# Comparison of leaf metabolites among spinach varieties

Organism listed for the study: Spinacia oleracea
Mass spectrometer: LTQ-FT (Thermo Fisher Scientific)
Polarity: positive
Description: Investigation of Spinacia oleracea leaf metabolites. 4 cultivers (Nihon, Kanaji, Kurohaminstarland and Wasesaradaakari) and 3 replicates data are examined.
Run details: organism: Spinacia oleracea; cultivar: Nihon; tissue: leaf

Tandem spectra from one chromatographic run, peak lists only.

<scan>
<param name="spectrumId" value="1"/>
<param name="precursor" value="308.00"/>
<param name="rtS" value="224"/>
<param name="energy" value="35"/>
<mz_array>280.09 244.09 265.93 202.04 245.10 175.17 209.16 208.14 180.10</mz_array>
<intensity_array>999 925 486 248 118 86 83 80 32</intensity_array>
</scan>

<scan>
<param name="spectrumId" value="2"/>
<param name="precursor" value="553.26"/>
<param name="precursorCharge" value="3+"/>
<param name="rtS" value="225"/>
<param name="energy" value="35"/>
<mz_array>690.49 631.95 541.84 575.49 676.51 457.13 747.00 538.26 701.99 732.84 533.50 621.70 529.44 733.48 481.46 682.00 468.19 451.35 425.64 527.67 701.24 532.13 519.91 630.57 691.40 460.59 473.84 677.54 547.50 724.55 494.60 622.45 498.38 490.58 579.38 583.37</mz_array>
<intensity_array>999 625 459 421 267 248 235 231 204 199 195 184 181 164 160 146 142 141 141 138 136 135 134 122 119 112 102 97 95 92 88 86 85 81 78 77</intensity_array>
</scan>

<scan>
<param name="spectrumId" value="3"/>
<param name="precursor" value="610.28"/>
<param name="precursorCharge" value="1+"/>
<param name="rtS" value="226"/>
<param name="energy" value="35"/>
<mz_array>448.17 397.19 398.19 449.15 578.24 577.18 195.14 436.22 365.25 368.21 366.22 437.26 369.28 236.19 196.20 592.23 435.39 237.31</mz_array>
<intensity_array>999 870 726 679 243 186 177 146 107 104 101 97 90 84 48 39 34 31</intensity_array>
</scan>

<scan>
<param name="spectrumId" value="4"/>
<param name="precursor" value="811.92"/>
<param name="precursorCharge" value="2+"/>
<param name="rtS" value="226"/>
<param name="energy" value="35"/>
<mz_array>737.15 680.93 680.16 789.01 737.93 666.65 1166.52 1165.56 723.55 722.86 794.54 1223.53 793.93 1067.51 1066.46 1164.54 728.40 1222.56</mz_array>
<intensity_array>999 401 212 182 159 137 120 109 96 72 68 67 60 55 53 51 40 39</intensity_array>
</scan>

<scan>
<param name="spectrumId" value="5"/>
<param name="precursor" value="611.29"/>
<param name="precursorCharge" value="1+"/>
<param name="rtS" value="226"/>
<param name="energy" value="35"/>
<mz_array>450.25 399.31 398.23 449.22 579.40 397.18 448.28 195.10 438.25 366.22 367.21 369.16 370.08 196.20 437.10 236.18 578.77 365.26 593.23 436.17 594.20 237.18 368.14 197.15</mz_array>
<intensity_array>999 767 737 695 423 305 252 147 134 126 114 104 96 86 82 69 67 56 52 50 47 46 36 33</intensity_array>
</scan>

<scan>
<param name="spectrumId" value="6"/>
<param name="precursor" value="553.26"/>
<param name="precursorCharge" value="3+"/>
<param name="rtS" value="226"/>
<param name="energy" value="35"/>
<mz_array>690.54 632.02 676.52 541.88 575.41 621.87 457.07 733.06 701.65 681.82 529.10 481.05 460.82 533.60 425.94 821.04 747.10 451.81 680.46 724.87 583.41 527.86 539.24 445.71 538.31 733.94 473.62 632.84 677.25 668.21 529.99 490.54 739.15 519.56 537.28 392.34</mz_array>
<intensity_array>999 549 459 418 380 328 272 249 239 213 197 164 160 155 154 145 143 131 122 120 115 114 108 103 102 95 94 93 89 80 77 77 70 69 68 66</intensity_array>
</scan>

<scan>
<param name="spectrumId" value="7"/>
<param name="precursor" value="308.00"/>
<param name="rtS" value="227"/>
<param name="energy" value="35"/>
<mz_array>279.98 244.07 265.95 202.04 245.13 175.06 209.12 208.15 180.26</mz_array>
<intensity_array>999 816 487 267 107 86 80 80 37</intensity_array>
</scan>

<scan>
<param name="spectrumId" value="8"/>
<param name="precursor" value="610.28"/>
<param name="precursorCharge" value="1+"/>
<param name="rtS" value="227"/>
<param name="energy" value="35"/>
<mz_array>449.20 398.22 397.27 448.18 578.27 195.20 437.23 366.25 365.18 369.20 436.10 236.19 577.22 196.22 368.50 237.19 367.68 592.22 593.38</mz_array>
<intensity_array>999 919 752 682 362 197 130 114 106 104 97 83 72 66 66 39 36 36 32</intensity_array>
</scan>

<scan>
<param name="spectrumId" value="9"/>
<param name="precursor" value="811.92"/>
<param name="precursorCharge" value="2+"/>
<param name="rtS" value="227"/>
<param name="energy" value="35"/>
<mz_array>737.55 736.90 680.91 680.18 788.95 723.43 1166.52 794.07 1165.54 666.81 1223.55 666.14 1164.43 1222.61 1067.46 1066.46 728.12 728.94 1167.65 722.52 996.42 1065.39 308.24 995.41 667.47</mz_array>
<intensity_array>999 822 589 380 300 213 196 193 169 124 97 95 83 74 70 56 52 48 46 44 39 37 35 33 33</intensity_array>
</scan>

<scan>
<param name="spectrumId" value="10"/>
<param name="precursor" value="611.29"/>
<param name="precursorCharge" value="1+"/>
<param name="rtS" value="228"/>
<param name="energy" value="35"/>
<mz_array>450.16 399.26 398.23 449.24 579.28 397.23 448.29 195.10 367.19 438.23 437.17 196.07 366.22 578.48 436.07 370.32 365.26 236.12 197.25 369.28 368.25 593.30 237.25 594.32 560.94</mz_array>
<intensity_array>999 765 764 686 395 340 254 128 123 119 96 91 88 82 78 72 63 57 57 57 49 49 40 36 35</intensity_array>
</scan>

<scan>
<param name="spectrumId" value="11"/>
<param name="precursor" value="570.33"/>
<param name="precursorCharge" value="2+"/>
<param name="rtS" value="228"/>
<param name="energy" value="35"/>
<mz_array>541.49 561.30 483.04 492.03 561.95 505.76 539.31</mz_array>
<intensity_array>999 76 61 61 57 53 45</intensity_array>
</scan>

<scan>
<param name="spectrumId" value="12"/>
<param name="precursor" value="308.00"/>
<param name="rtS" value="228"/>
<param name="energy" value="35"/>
<mz_array>279.98 244.04 265.91 202.05 245.07 209.14 175.07 208.13 180.22</mz_array>
<intensity_array>999 886 447 285 117 96 94 74 31</intensity_array>
</scan>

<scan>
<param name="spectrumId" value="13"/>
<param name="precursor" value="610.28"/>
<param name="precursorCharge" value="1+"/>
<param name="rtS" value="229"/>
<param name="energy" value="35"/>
<mz_array>398.21 449.23 397.21 448.17 578.14 195.15 437.22 366.29 369.32 236.18 196.23 365.26 368.18 593.28 436.31 435.46</mz_array>
<intensity_array>999 923 507 450 426 148 139 133 99 81 71 50 49 49 46 38</intensity_array>
</scan>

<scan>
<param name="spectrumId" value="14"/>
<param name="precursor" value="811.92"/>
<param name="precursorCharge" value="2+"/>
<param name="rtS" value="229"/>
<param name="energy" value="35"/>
<mz_array>737.16 680.93 737.96 680.16 788.94 1166.50 1165.57 666.67 723.41 1223.58 1164.70 794.43 665.93 1222.71 793.69 1167.59 1067.48 1066.62 722.55 802.45 728.36 667.35 672.02</mz_array>
<intensity_array>999 412 224 220 177 135 111 98 94 72 61 58 57 51 50 46 43 39 38 35 34 34 31</intensity_array>
</scan>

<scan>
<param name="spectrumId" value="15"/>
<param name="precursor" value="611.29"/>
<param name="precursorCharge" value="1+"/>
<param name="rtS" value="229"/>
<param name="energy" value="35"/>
<mz_array>450.26 399.24 398.25 449.22 579.33 397.19 448.21 195.15 367.22 366.19 438.20 437.16 365.22 196.15 369.18 370.27 593.08 237.25 578.37 594.24 436.21 368.17 236.27 435.19 562.32</mz_array>
<intensity_array>999 769 666 636 409 289 233 140 119 105 96 87 78 68 64 61 59 54 51 46 46 44 39 36 30</intensity_array>
</scan>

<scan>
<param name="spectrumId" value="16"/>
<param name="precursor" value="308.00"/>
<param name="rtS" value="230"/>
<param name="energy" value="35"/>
<mz_array>280.01 244.08 265.94 202.02 245.04 175.07 209.23 208.08 180.19</mz_array>
<intensity_array>999 949 482 308 140 86 85 78 36</intensity_array>
</scan>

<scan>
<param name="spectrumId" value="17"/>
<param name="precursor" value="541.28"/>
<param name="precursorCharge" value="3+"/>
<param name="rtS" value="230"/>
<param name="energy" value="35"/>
<mz_array>736.48 491.38 509.61 679.98 525.66 497.76</mz_array>
<intensity_array>999 125 77 59 48 39</intensity_array>
</scan>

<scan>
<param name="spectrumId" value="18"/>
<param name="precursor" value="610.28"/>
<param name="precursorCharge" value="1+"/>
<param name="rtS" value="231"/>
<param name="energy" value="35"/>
<mz_array>449.15 398.19 448.14 397.18 578.27 195.13 366.20 437.17 577.44 365.17 436.28 369.19 236.26 368.16 196.12 592.19 237.20 593.22</mz_array>
<intensity_array>999 975 604 591 313 174 138 117 103 93 92 86 75 69 62 44 39 31</intensity_array>
</scan>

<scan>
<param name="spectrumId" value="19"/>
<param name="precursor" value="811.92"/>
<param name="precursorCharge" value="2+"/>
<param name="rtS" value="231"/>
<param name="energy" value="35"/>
<mz_array>737.45 680.99 736.63 680.38 788.77 1166.52 794.12 666.38 723.41 667.13 1165.45 679.77 789.46 728.63 1223.56 1066.51 1164.48 1067.41 722.72 672.03 802.67 1167.62 1222.55 996.51 1065.42</mz_array>
<intensity_array>999 412 324 202 181 161 129 119 112 110 102 84 84 80 65 62 58 51 39 38 37 36 35 32 31</intensity_array>
</scan>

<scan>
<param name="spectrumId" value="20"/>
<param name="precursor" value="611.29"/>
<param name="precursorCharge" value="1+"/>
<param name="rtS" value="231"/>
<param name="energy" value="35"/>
<mz_array>450.18 399.25 449.23 398.24 579.24 397.17 448.23 438.23 195.16 437.16 367.28 196.16 366.25 369.29 236.32 365.22 370.37 578.39 436.17 237.29 368.29 174.24 197.31 593.41 594.40</mz_array>
<intensity_array>999 784 764 631 420 342 239 150 114 110 101 97 96 86 73 71 68 60 57 45 37 31 30 30 30</intensity_array>
</scan>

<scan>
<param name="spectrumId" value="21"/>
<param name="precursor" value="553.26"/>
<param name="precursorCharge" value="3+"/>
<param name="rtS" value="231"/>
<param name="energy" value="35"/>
<mz_array>690.51 631.94 575.43 676.48 541.76 701.55 533.86 457.15 498.28 732.89 821.09 681.64 621.75 425.70 481.19 489.93 473.99 529.51 677.46 667.62 426.34 747.10 538.25 532.93 547.76 527.63 566.46 623.26 691.33 518.39 451.19 622.37 494.83 733.92 530.29 610.55</mz_array>
<intensity_array>999 565 526 490 398 345 310 289 278 263 256 237 235 229 195 191 189 186 180 158 158 150 148 145 144 143 141 139 138 137 134 134 125 122 122 119</intensity_array>
</scan>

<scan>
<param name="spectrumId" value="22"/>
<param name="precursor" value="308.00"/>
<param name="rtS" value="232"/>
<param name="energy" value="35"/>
<mz_array>280.00 244.08 265.91 202.14 245.02 209.19 208.12 175.14 237.94</mz_array>
<intensity_array>999 874 488 273 130 93 82 77 33</intensity_array>
</scan>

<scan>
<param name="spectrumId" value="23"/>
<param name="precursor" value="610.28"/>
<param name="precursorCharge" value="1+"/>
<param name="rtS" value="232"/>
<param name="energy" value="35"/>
<mz_array>449.20 398.24 448.29 397.24 578.32 366.23 195.12 437.15 369.33 236.26 592.34 196.19 365.17 237.15 436.12 435.28 368.18 561.11</mz_array>
<intensity_array>999 919 536 452 438 155 134 109 101 62 60 56 54 43 40 38 33 31</intensity_array>
</scan>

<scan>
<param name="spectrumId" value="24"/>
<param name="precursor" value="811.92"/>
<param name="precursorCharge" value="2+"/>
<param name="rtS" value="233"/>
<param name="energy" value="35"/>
<mz_array>737.48 680.93 736.72 680.11 723.22 788.83 666.41 1166.51 1165.62 793.73 1223.58 1067.60 1066.54 667.26 1164.44 1222.68 794.46 789.66 1167.47 728.67 803.03 672.21 1221.79 724.06 802.39 995.43 996.43</mz_array>
<intensity_array>999 490 480 275 237 205 145 140 134 77 72 70 64 63 63 60 58 55 49 37 35 34 34 33 33 32 31</intensity_array>
</scan>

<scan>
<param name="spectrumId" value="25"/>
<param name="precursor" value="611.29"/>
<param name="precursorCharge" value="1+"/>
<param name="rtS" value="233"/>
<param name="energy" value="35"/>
<mz_array>450.18 399.21 398.22 449.19 579.21 397.24 448.22 195.12 437.16 367.33 438.15 366.35 369.22 196.11 237.33 368.45 370.19 236.17 174.16 594.35 365.30 224.15 406.24 436.24</mz_array>
<intensity_array>999 677 667 568 412 331 188 105 87 85 84 77 73 61 54 47 47 43 41 38 36 33 32 31</intensity_array>
</scan>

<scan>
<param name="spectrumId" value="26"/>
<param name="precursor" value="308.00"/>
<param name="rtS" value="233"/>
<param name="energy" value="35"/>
<mz_array>280.00 244.03 265.92 202.09 245.14 209.19 208.07 175.13 180.03 223.04 238.05</mz_array>
<intensity_array>999 926 498 309 138 99 93 66 45 41 32</intensity_array>
</scan>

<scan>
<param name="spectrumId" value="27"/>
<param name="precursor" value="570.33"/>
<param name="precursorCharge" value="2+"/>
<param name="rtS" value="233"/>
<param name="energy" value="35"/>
<mz_array>541.50 561.55 505.97 482.98 539.60 491.77</mz_array>
<intensity_array>999 132 73 57 57 36</intensity_array>
</scan>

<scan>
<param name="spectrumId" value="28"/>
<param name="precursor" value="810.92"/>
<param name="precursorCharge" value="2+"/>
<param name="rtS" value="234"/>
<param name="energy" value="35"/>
<mz_array>736.51 680.07 1164.46 665.96 722.98 787.70 793.52 737.38 1165.58 788.52 722.29 1221.46 1065.43 680.95 1222.54 727.70 994.85 1066.50</mz_array>
<intensity_array>999 598 203 156 117 113 109 102 95 94 75 69 64 54 54 39 32 30</intensity_array>
</scan>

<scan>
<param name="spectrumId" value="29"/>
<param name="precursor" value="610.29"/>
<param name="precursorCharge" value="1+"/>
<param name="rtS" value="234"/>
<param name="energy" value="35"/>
<mz_array>398.26 449.30 448.24 397.25 578.26 195.12 366.19 577.27 436.25 437.29 369.28 236.16 365.21 368.28 196.15 435.50 174.16 237.26 337.18 592.17</mz_array>
<intensity_array>999 985 882 745 319 178 143 114 109 106 100 97 96 82 75 59 44 38 34 33</intensity_array>
</scan>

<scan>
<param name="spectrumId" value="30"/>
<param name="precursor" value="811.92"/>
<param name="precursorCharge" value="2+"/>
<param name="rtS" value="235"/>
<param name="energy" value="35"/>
<mz_array>737.47 736.72 680.99 680.30 788.96 1166.49 667.01 1165.46 793.99 723.25 666.22 1223.51 1066.50 1067.36 1164.51 1222.53 728.18 802.63 1167.56 1221.70</mz_array>
<intensity_array>999 422 389 327 262 151 140 122 118 114 76 74 63 58 53 49 45 39 34 34</intensity_array>
</scan>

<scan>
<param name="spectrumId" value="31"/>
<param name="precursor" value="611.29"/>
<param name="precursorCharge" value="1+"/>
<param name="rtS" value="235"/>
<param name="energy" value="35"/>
<mz_array>450.23 399.31 449.19 398.25 579.23 397.26 448.22 195.12 367.32 437.16 438.17 366.26 196.17 370.15 369.20 365.19 236.23 594.28 436.23 578.22 237.25 368.19 224.22 197.20 593.26</mz_array>
<intensity_array>999 809 639 637 415 250 192 120 118 110 103 86 76 74 67 54 53 53 51 44 43 41 35 34 30</intensity_array>
</scan>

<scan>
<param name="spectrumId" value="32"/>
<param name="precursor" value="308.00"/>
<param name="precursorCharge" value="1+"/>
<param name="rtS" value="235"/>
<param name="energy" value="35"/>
<mz_array>279.97 244.09 266.01 202.02 245.10 209.20 175.13 208.13 238.02 180.14</mz_array>
<intensity_array>999 785 491 284 113 99 75 64 32 32</intensity_array>
</scan>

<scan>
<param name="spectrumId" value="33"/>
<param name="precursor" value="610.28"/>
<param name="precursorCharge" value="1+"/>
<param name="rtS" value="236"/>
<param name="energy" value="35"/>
<mz_array>398.34 449.19 397.26 448.18 578.21 195.06 366.26 369.30 437.22 365.20 236.21 436.24 368.22 196.06 592.21 237.31</mz_array>
<intensity_array>999 953 476 441 382 152 111 111 99 84 72 67 64 48 37 33</intensity_array>
</scan>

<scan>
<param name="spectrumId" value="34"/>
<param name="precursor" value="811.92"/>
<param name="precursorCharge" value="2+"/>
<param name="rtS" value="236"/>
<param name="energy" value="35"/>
<mz_array>737.51 736.79 680.95 788.94 680.19 723.18 1166.55 794.03 1165.55 666.14 666.86 1223.57 1164.70 1066.46 728.68 1222.61 1067.47 667.49 723.95 1167.60 795.03</mz_array>
<intensity_array>999 522 481 281 276 185 157 136 133 91 89 86 69 60 58 52 43 37 35 33 31</intensity_array>
</scan>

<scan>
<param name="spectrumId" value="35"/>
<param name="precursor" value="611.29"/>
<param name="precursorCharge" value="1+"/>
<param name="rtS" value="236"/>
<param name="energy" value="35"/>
<mz_array>450.21 399.21 449.21 398.25 579.25 397.26 448.23 195.10 438.22 367.31 366.25 369.20 437.20 196.07 370.26 436.22 236.23 365.23 368.23 578.37 237.25 197.23 594.18 593.20</mz_array>
<intensity_array>999 801 680 620 371 368 184 138 118 105 96 95 91 74 73 73 54 51 51 51 48 40 40 35</intensity_array>
</scan>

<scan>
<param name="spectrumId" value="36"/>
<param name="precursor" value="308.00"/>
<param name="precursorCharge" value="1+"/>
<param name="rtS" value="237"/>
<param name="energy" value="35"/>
<mz_array>280.04 244.09 265.95 202.00 245.18 175.14 208.11 209.08 180.15 238.08</mz_array>
<intensity_array>999 931 504 281 122 89 80 75 49 31</intensity_array>
</scan>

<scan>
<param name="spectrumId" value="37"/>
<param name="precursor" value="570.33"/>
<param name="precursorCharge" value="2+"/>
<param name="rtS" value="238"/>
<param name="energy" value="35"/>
<mz_array>541.51 561.53 482.98 505.76 492.05 539.34</mz_array>
<intensity_array>999 133 61 54 50 38</intensity_array>
</scan>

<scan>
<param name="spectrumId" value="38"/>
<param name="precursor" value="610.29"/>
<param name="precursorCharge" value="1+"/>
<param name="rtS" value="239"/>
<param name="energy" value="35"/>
<mz_array>449.25 398.20 448.14 397.21 578.39 195.23 437.22 366.16 436.17 369.28 577.46 196.23 236.18 365.19 368.23 237.24 592.40 435.16 174.26 593.24</mz_array>
<intensity_array>999 987 631 614 372 171 128 122 109 90 80 76 71 70 63 50 39 37 33 31</intensity_array>
</scan>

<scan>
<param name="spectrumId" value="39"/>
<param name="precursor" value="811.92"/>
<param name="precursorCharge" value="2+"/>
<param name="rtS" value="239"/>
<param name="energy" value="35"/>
<mz_array>737.42 680.97 736.68 788.86 680.14 723.12 1166.50 666.92 1165.54 794.50 666.11 1223.55 1164.51 793.81 1066.49 1067.49 1222.53 729.09 1167.49 1065.47 802.58 789.69 723.94 1221.51</mz_array>
<intensity_array>999 472 370 204 197 182 155 117 115 83 83 74 55 54 53 46 44 44 38 36 36 34 33 33</intensity_array>
</scan>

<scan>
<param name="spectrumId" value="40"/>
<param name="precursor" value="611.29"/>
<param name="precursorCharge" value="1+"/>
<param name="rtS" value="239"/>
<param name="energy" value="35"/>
<mz_array>450.24 399.23 449.20 398.24 579.28 397.17 448.24 438.20 195.08 437.25 367.21 366.22 370.28 196.22 369.18 436.30 578.51 236.20 593.25 368.24 237.28 365.18 594.35 197.21</mz_array>
<intensity_array>999 844 738 659 400 381 222 125 121 120 103 92 80 73 71 62 61 60 56 50 50 49 40 34</intensity_array>
</scan>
